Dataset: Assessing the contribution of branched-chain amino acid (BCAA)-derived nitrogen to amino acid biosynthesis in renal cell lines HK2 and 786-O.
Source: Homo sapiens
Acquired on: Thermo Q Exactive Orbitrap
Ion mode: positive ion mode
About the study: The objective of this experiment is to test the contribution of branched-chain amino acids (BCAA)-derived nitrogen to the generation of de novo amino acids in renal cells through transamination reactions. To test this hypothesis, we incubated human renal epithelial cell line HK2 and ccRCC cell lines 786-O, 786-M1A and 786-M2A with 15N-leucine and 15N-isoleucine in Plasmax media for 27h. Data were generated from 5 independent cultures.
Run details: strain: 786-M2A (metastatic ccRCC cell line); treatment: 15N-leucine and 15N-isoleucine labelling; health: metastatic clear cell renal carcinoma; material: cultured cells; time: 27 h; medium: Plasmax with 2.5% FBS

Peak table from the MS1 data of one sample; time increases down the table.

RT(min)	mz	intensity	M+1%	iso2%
12.44	665.036	9.7e4	-	-
12.44	166.049	9.4e4	-	-
12.46	589.042	5.7e5	26	-
12.46	260.221	2.4e5	-	-
12.46	611.024	1.8e5	-	-
12.46	144.976	1.7e5	-	-
12.46	190.049	1.7e5	-	-
12.46	264.158	1.4e5	-	-
12.46	193.133	1.3e5	-	-
12.46	260.127	1.2e5	-	-
12.46	206.102	9.6e4	-	-
12.46	254.938	8.6e4	-	-
12.48	176.961	4.3e5	-	-
12.48	406.005	3.3e5	-	-
12.48	172.096	2.7e5	-	-
12.48	423.031	2.6e5	-	-
12.48	212.125	2.0e5	-	-
12.48	567.060	1.8e5	-	-
12.48	310.085	1.6e5	-	-
12.48	226.106	8.9e4	-	-
12.48	225.122	8.7e4	-	-
12.50	134.044	5.3e5	-	-
12.50	639.122	1.7e5	-	-
12.50	178.047	1.5e5	-	-
12.50	135.041	1.3e5	-	-
12.50	212.062	1.3e5	-	-
12.50	212.108	1.0e5	-	-
12.52	177.050	5.0e5	-	-
12.52	228.122	1.3e5	-	-
12.52	142.086	1.1e5	-	-
12.52	123.964	9.9e4	-	-
12.54	260.196	4.2e5	-	-
12.54	199.032	1.4e5	-	-
12.54	153.090	8.7e4	-	-
12.56	258.662	4.9e5	27	-
12.56	291.129	2.6e5	-	-
12.56	147.977	1.0e5	-	-
12.56	176.989	9.2e4	-	-
12.58	712.074	1.2e5	-	-
12.58	144.963	1.1e5	-	-
12.58	127.123	8.3e4	-	-
12.60	121.966	1.9e5	-	-
12.60	144.988	1.8e5	-	-
12.64	538.081	2.1e5	-	-
12.64	712.715	1.6e5	-	-
12.64	711.789	9.1e4	-	-
12.67	458.859	1.5e5	-	-
12.67	347.166	1.2e5	-	-
12.69	706.223	9.6e5	-	-
12.69	706.080	9.6e5	-	-
12.69	141.113	8.0e5	-	-
12.69	619.443	7.6e5	-	-
12.69	707.791	3.7e5	-	-
12.69	316.283	3.4e5	-	-
12.69	705.792	3.3e5	-	-
12.69	619.693	2.7e5	-	-
12.69	611.182	1.1e5	-	-
12.69	540.445	8.3e4	-	-
12.71	550.284	2.3e5	-	-
12.71	549.397	1.8e5	-	-
12.71	549.508	1.0e5	-	-
12.71	617.065	9.5e4	-	-
12.73	427.093	2.4e5	-	-
12.73	250.987	1.6e5	-	-
12.75	711.860	1.7e5	-	-
12.75	550.507	1.5e5	-	-
12.75	85.051	1.3e5	-	-
12.75	549.950	1.2e5	-	-
12.75	721.073	1.1e5	-	-
12.75	613.066	1.1e5	-	-
12.77	619.319	1.1e6	-	-
12.77	706.649	1.1e6	64	-
12.77	88.075	7.6e5	-	-
12.77	617.695	7.2e5	-	-
12.77	705.936	7.2e5	-	-
12.77	136.112	4.7e5	12	-
12.77	225.015	1.8e5	-	-
12.77	180.101	1.0e5	-	-
12.77	137.045	8.3e4	-	-
12.79	261.036	2.7e5	-	-
12.79	484.275	1.9e5	-	-
12.79	243.025	1.5e5	-	-
12.79	127.039	1.4e5	-	-
12.79	167.106	1.0e5	-	-
12.79	720.789	8.7e4	-	-
12.81	707.505	1.1e6	-	-
12.81	706.508	7.7e5	-	-
12.81	243.140	4.6e5	33	-
12.81	283.018	1.8e5	-	-
12.81	549.730	9.8e4	-	-
12.81	202.107	9.1e4	-	-
12.81	317.287	8.8e4	-	-
12.83	706.366	8.9e5	-	-
12.83	550.173	3.1e5	-	-
12.83	712.502	1.3e5	-	-
12.83	712.217	9.9e4	-	-
12.83	305.097	8.8e4	-	-
12.85	707.934	3.0e5	-	-
12.85	712.788	2.0e5	-	-
12.85	402.838	1.0e5	-	-
12.88	372.544	1.4e5	-	-
12.88	712.573	1.2e5	-	-
12.90	744.080	2.3e5	39	-
12.90	550.062	1.7e5	-	-
12.90	550.618	1.1e5	-	-
12.92	262.906	5.8e5	-	-
12.92	360.882	2.1e5	-	-
12.92	156.101	1.2e5	-	-
12.92	600.799	9.6e4	-	-
12.94	549.840	2.2e5	-	-
12.94	263.086	2.1e5	-	-
12.94	474.824	9.2e4	-	-
12.96	206.151	1.2e5	-	-
12.98	290.145	9.4e4	-	-
13.00	238.037	1.4e5	-	-
13.00	665.468	1.2e5	-	-
13.00	480.841	1.1e5	-	-
13.00	261.159	9.6e4	-	-
13.00	340.079	8.8e4	-	-
13.02	382.864	2.4e5	-	-
13.06	713.001	2.3e5	-	-
13.06	176.989	8.7e4	-	-
13.08	746.095	5.4e5	36	-
13.08	289.255	2.4e5	-	-
13.11	175.143	2.0e5	-	-
13.11	212.080	1.4e5	-	-
13.11	188.091	1.1e5	-	-
13.13	444.030	1.4e5	-	-
13.13	708.075	1.2e5	-	-
13.13	159.076	1.0e5	-	-
13.13	137.983	9.8e4	-	-
13.15	622.064	7.9e5	-	-
13.15	212.103	3.8e5	-	-
13.15	621.066	3.1e5	-	-
13.15	711.644	2.4e5	-	-
13.15	665.402	1.9e5	-	-
13.15	713.215	1.7e5	-	-
13.15	212.010	1.4e5	-	-
13.15	154.086	1.1e5	-	-
13.15	117.091	9.8e4	-	-
13.15	142.938	9.1e4	-	-
13.17	621.441	6.3e5	-	-
13.17	621.815	5.9e5	25	-
13.17	711.932	2.8e5	-	-
13.17	713.145	2.5e5	-	-
13.17	215.093	2.0e5	-	-
13.17	160.075	1.9e5	-	-
13.17	270.147	1.4e5	-	-
13.17	262.896	1.1e5	-	-
13.17	164.091	9.7e4	-	-
13.17	261.241	8.6e4	-	-
13.19	710.217	1.1e6	-	-
13.19	621.191	5.9e5	-	-
13.19	621.566	5.1e5	-	-
13.19	212.105	4.6e5	-	-
13.19	613.157	4.1e5	-	-
13.19	622.689	3.0e5	-	-
13.19	712.005	2.7e5	48	-
13.19	614.155	2.6e5	49	-
13.19	263.086	1.9e5	-	-
13.19	712.361	1.5e5	-	-
13.19	349.066	1.1e5	-	-
13.19	157.097	9.7e4	-	-
13.19	132.065	8.7e4	-	-
13.19	290.185	8.5e4	-	-
13.21	98.984	7.3e5	-	-
13.21	307.082	3.5e5	63	-
13.21	712.930	3.3e5	-	-
13.21	262.050	2.3e5	-	-
13.21	212.179	1.3e5	-	-
13.21	212.073	1.0e5	-	-
13.21	530.969	9.7e4	-	-
13.23	710.502	1.0e6	-	-
13.23	709.788	9.0e5	-	-
13.23	529.984	2.8e5	-	-
13.23	212.061	2.2e5	-	-
13.23	712.644	1.8e5	-	-
13.23	162.075	1.2e5	-	-
13.23	199.179	9.1e4	-	-
13.25	710.360	1.1e6	67	-
13.25	212.084	4.9e5	-	-
13.25	622.564	4.7e5	-	-
13.25	709.645	3.9e5	-	-
13.25	249.071	2.1e5	-	-
13.25	212.108	2.1e5	21	-
13.25	280.164	1.6e5	-	-
13.25	164.128	1.3e5	-	-
13.25	260.185	1.1e5	-	-
13.25	155.106	1.1e5	-	-
13.25	724.639	1.0e5	-	-
13.25	212.012	8.6e4	-	-
13.27	622.314	7.4e5	-	-
13.27	621.691	5.5e5	-	-
13.27	342.201	2.2e5	-	-
13.27	664.603	1.2e5	-	-
13.27	572.995	1.1e5	-	-
13.27	121.966	8.9e4	-	-
13.27	92.070	8.5e4	-	-
13.27	150.026	8.4e4	-	-
13.29	212.086	3.6e5	-	-
